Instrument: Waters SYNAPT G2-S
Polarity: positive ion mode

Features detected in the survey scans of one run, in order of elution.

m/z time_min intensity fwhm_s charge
307.861 0.72 1.2e2 18 -
240.889 0.72 1.0e2 18 -
101.933 0.74 1.3e2 5 -
284.240 0.74 1.2e2 8 -
220.932 0.74 1.1e2 4 -
182.185 0.74 7.6e1 11 -
104.002 0.75 3.8e2 17 -
279.864 0.75 2.0e2 7 -
172.129 0.75 1.5e2 18 -
192.142 0.75 1.5e2 14 -
141.929 0.75 1.3e2 13 -
284.293 0.75 1.2e2 4 -
302.080 0.75 9.6e1 20 -
163.034 0.77 1.6e2 24 -
194.950 0.77 1.2e2 9 -
179.986 0.77 8.3e1 11 -
183.108 0.78 2.7e2 8 -
177.943 0.78 1.4e2 10 -
209.978 0.78 1.3e2 17 -
95.967 0.80 3.8e2 9 -
139.958 0.80 2.8e2 10 -
182.955 0.80 2.0e2 10 -
184.882 0.82 2.8e2 7 -
141.977 0.82 2.7e2 7 -
247.889 0.82 1.8e2 12 -
105.026 0.82 1.7e2 9 -
222.956 0.82 1.5e2 22 -
200.138 0.82 1.4e2 31 -
103.949 0.82 1.4e2 17 -
192.946 0.84 3.4e2 15 -
172.975 0.84 1.9e2 8 -
176.980 0.84 1.3e2 8 -
127.973 0.88 4.3e2 13 -
86.011 0.88 1.8e2 10 -
179.914 0.88 1.7e2 13 -
199.144 0.88 1.5e2 11 -
177.122 0.88 1.3e2 14 -
207.982 0.88 9.1e1 12 -
413.279 0.90 2.0e2 8 -
429.251 0.90 1.8e2 11 -
92.959 0.90 9.3e1 9 -
149.017 0.90 1.8e2 7 -
197.125 0.90 1.6e2 19 -
214.137 0.90 1.4e2 12 -
201.884 0.92 3.3e2 3 -
161.006 0.92 2.5e2 11 -
170.974 0.92 2.3e2 8 -
182.959 0.92 1.9e2 6 -
204.112 0.92 1.5e2 9 -
193.916 0.92 1.4e2 3 -
429.243 0.92 1.2e2 14 -
122.054 0.92 8.1e1 8 -
312.328 0.94 1.8e2 3 -
270.890 0.94 1.6e2 12 -
174.122 0.94 9.9e1 10 -
192.943 0.96 3.6e2 23 -
114.955 0.96 2.0e2 5 -
140.963 0.96 1.3e2 7 -
296.902 0.96 1.3e2 12 -
162.931 0.96 9.8e1 17 -
101.957 0.97 1.2e2 10 -
184.988 0.99 2.8e2 12 -
166.953 0.99 2.5e2 14 -
130.002 0.99 2.0e2 4 -
168.949 0.99 1.5e2 12 -
236.938 0.99 1.4e2 16 -
93.967 0.99 1.1e2 5 -
168.993 0.99 9.7e1 8 -
193.926 1.01 2.0e2 10 -
118.080 1.01 1.3e2 11 -
152.975 1.01 9.3e1 15 -
270.885 1.01 6.8e1 8 -
258.884 1.02 2.9e2 11 -
246.861 1.02 2.4e2 18 -
171.146 1.02 2.4e2 10 -
182.979 1.02 1.2e2 17 -
194.002 1.02 9.5e1 11 -
68.975 1.04 2.7e2 10 -
131.076 1.04 1.6e2 15 -
150.909 1.04 1.6e2 24 -
140.956 1.04 1.5e2 12 -
173.926 1.04 1.4e2 14 -
70.935 1.04 1.1e2 8 -
184.880 1.04 1.1e2 11 -
125.980 1.08 3.9e2 7 -
182.957 1.08 3.6e2 7 -
95.966 1.08 3.2e2 16 -
116.969 1.08 3.0e2 8 -
82.008 1.08 2.3e2 5 -
241.881 1.08 2.3e2 12 -
213.887 1.08 2.1e2 7 -
149.947 1.08 1.9e2 11 -
293.108 1.08 1.4e2 12 -
177.942 1.08 1.2e2 12 -
172.127 1.08 1.2e2 9 -
86.946 1.08 1.0e2 8 -
186.918 1.08 7.6e1 10 -
157.165 1.10 3.9e2 5 -
99.962 1.10 3.0e2 13 -
262.858 1.10 1.6e2 7 -
272.881 1.10 1.3e2 9 -
200.142 1.12 2.7e2 17 -
114.965 1.12 2.2e2 8 -
145.029 1.12 1.2e2 15 -
102.006 1.13 3.9e2 4 -
192.936 1.13 2.5e2 12 -
142.956 1.15 2.5e2 6 -
229.139 1.15 2.2e2 6 -
140.960 1.15 2.1e2 5 -
201.884 1.15 2.0e2 5 -
285.881 1.15 1.6e2 4 -
112.961 1.15 1.2e2 12 -
135.986 1.15 9.9e1 15 -
214.912 1.15 3.5e2 1 -
158.957 1.15 2.5e2 6 -
220.930 1.15 2.2e2 4 -
304.896 1.16 2.6e2 2 -
413.271 1.16 2.5e2 17 -
187.122 1.16 1.6e2 6 -
219.933 1.16 1.4e2 3 -
161.091 1.16 1.3e2 15 -
92.959 1.16 1.2e2 2 -
184.882 1.17 2.3e2 4 -
158.960 1.17 2.2e2 4 -
280.871 1.17 1.6e2 23 -
307.863 1.17 1.4e2 6 -
240.881 1.17 1.3e2 3 -
209.980 1.17 1.0e2 6 -
140.062 1.17 1.3e2 7 -
97.953 1.17 7.8e1 3 -
241.882 1.18 3.1e2 3 -
173.072 1.18 2.4e2 2 -
293.110 1.18 1.3e2 10 -
159.110 1.18 8.4e1 12 -
115.957 1.19 6.9e1 10 -
236.935 1.20 1.4e2 4 -
174.145 1.22 2.0e2 11 -
78.977 1.22 1.9e2 9 -
156.956 1.23 4.1e2 7 -
209.924 1.23 3.7e2 24 -
154.979 1.23 3.2e2 7 -
181.929 1.23 3.1e2 7 -
150.908 1.23 1.6e2 13 -
250.952 1.23 1.6e2 13 -
192.141 1.23 9.4e1 10 -
111.962 1.25 3.7e2 10 -
328.879 1.25 2.0e2 8 -
269.910 1.25 1.9e2 7 -
217.858 1.25 1.7e2 10 -
168.950 1.25 1.6e2 8 -
255.879 1.25 1.4e2 8 -
173.077 1.25 1.3e2 11 -
179.935 1.25 1.3e2 8 -
295.836 1.25 1.2e2 8 -
156.974 1.25 8.6e1 7 -
220.963 1.25 8.3e1 5 -
131.924 1.29 2.6e2 23 -
268.909 1.29 2.6e2 12 -
192.936 1.29 2.2e2 7 -
122.053 1.29 1.1e2 14 -
178.905 1.29 1.1e2 10 -
86.946 1.29 1.1e2 8 -
105.027 1.29 1.1e2 23 -
192.155 1.31 4.3e2 8 -
199.179 1.31 1.6e2 9 -
161.091 1.33 2.2e2 8 -
140.955 1.33 1.6e2 9 -
219.931 1.33 1.3e2 10 -
301.079 1.34 2.8e2 3 -
279.862 1.34 2.6e2 6 -
104.002 1.34 3.4e2 24 -
161.008 1.34 2.3e2 16 -
124.950 1.34 2.1e2 8 -
284.238 1.34 2.1e2 3 -
173.927 1.34 1.8e2 9 -
197.125 1.34 1.7e2 7 -
172.972 1.34 1.7e2 22 -
181.102 1.34 1.6e2 15 -
236.937 1.34 1.3e2 10 -
162.933 1.34 1.2e2 21 -
174.122 1.34 9.9e1 20 -
145.029 1.34 9.8e1 13 -
223.905 1.35 2.3e2 10 -
116.924 1.35 1.2e2 17 -
192.938 1.36 2.9e2 6 -
279.865 1.36 1.4e2 26 -
167.912 1.36 1.1e2 15 -
131.943 1.36 1.0e2 8 -
114.962 1.38 2.9e2 16 -
200.144 1.38 2.6e2 9 -
151.920 1.38 1.8e2 4 -
120.005 1.38 1.5e2 13 -
142.953 1.38 9.1e1 6 -
118.079 1.41 1.3e2 19 -
429.250 1.41 2.6e2 5 -
261.907 1.41 1.8e2 8 -
130.960 1.41 1.4e2 19 -
222.957 1.41 1.4e2 13 -
137.959 1.42 3.0e2 8 -
193.926 1.42 2.2e2 22 -
